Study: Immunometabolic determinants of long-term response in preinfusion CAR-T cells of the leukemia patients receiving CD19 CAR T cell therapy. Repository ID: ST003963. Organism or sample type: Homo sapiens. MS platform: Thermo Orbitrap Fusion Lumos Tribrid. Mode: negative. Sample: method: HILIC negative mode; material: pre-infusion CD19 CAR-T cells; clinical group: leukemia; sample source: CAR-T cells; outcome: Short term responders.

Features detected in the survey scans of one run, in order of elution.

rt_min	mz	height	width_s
2.89	222.765	3.5e4	7
2.89	115.040	3.3e5	4
2.89	87.009	3.2e5	8
2.89	158.945	4.9e4	13
2.90	180.813	3.0e4	10
2.92	122.976	2.9e5	14
2.92	112.999	2.9e5	6
2.92	176.817	3.5e4	10
2.93	115.040	3.2e5	3
2.93	165.019	2.4e5	155
2.93	149.987	3.6e4	37
2.95	116.934	3.2e5	5
2.95	341.966	1.2e5	59
2.96	112.999	2.9e5	2
2.96	123.902	2.0e5	40
2.96	202.057	1.1e5	5
2.96	167.852	7.9e4	37
2.96	113.994	6.4e4	12
2.96	202.036	4.0e4	6
2.97	169.850	1.2e5	36
2.97	135.950	6.0e4	13
2.97	158.946	5.5e4	8
2.97	201.685	1.1e5	7
2.97	202.106	9.2e4	5
2.97	202.123	3.5e4	3
3.00	112.999	2.8e5	3
3.01	202.109	3.1e4	12
3.02	93.009	3.1e5	30
3.02	139.938	2.1e5	49
3.03	85.007	4.0e4	14
3.06	113.994	5.3e4	5
3.06	178.292	4.4e4	5
3.07	115.040	3.4e5	8
3.08	215.015	1.3e5	192
3.08	202.046	8.7e4	12
3.09	112.999	3.0e5	14
3.09	202.061	1.9e5	10
3.09	287.979	1.2e5	13
3.10	93.009	3.1e5	10
3.10	235.954	4.1e4	26
3.11	87.009	3.2e5	18
3.11	137.036	7.6e4	269
3.11	202.112	4.5e4	4
3.14	112.982	5.3e4	18
3.15	116.934	3.1e5	4
3.15	113.994	5.5e4	9
3.16	158.946	3.9e4	4
3.18	116.934	3.0e5	30
3.19	143.071	1.7e5	46
3.20	115.040	3.4e5	6
3.20	202.112	4.3e4	5
3.21	165.056	3.1e4	80
3.22	202.103	1.1e5	6
3.24	112.992	4.5e4	18
3.24	201.352	4.3e4	10
3.25	202.058	1.6e5	5
3.25	202.109	7.4e4	12
3.27	202.061	1.8e5	14
3.27	310.141	4.2e4	77
3.27	135.948	3.4e4	35
3.28	115.040	3.4e5	5
3.28	93.009	2.9e5	29
3.28	94.981	2.9e5	40
3.28	112.989	1.3e5	25
3.28	113.994	6.2e4	3
3.28	143.036	6.1e4	27
3.28	158.944	3.5e4	9
3.29	202.473	8.7e4	6
3.30	202.100	1.4e5	4
3.30	135.950	3.8e4	12
3.33	248.080	3.3e4	46
3.34	201.686	8.2e4	6
3.35	202.061	2.8e5	4
3.35	202.046	6.8e4	10
3.35	171.078	5.7e4	172
3.35	140.986	3.5e4	33
3.36	115.040	3.4e5	6
3.36	129.031	1.2e5	205
3.36	113.994	4.6e4	5
3.38	94.981	2.4e5	3
3.38	122.084	1.6e5	11
3.40	93.035	3.1e4	60
3.42	87.009	3.2e5	10
3.42	138.941	4.5e4	20
3.43	135.950	3.6e4	6
3.43	352.213	3.2e4	100
3.43	241.181	3.1e4	102
3.45	112.999	3.0e5	30
3.45	202.052	8.4e4	5
3.46	201.683	8.9e4	12
3.46	202.116	3.1e4	7
3.48	117.929	2.4e5	2
3.48	325.184	1.0e5	70
3.48	113.994	3.9e4	10
3.49	288.018	4.7e4	59
3.49	278.987	3.7e4	106
3.50	242.176	3.1e5	179
3.50	202.057	1.5e5	12
3.50	201.686	9.6e4	4
3.50	215.051	4.5e4	176
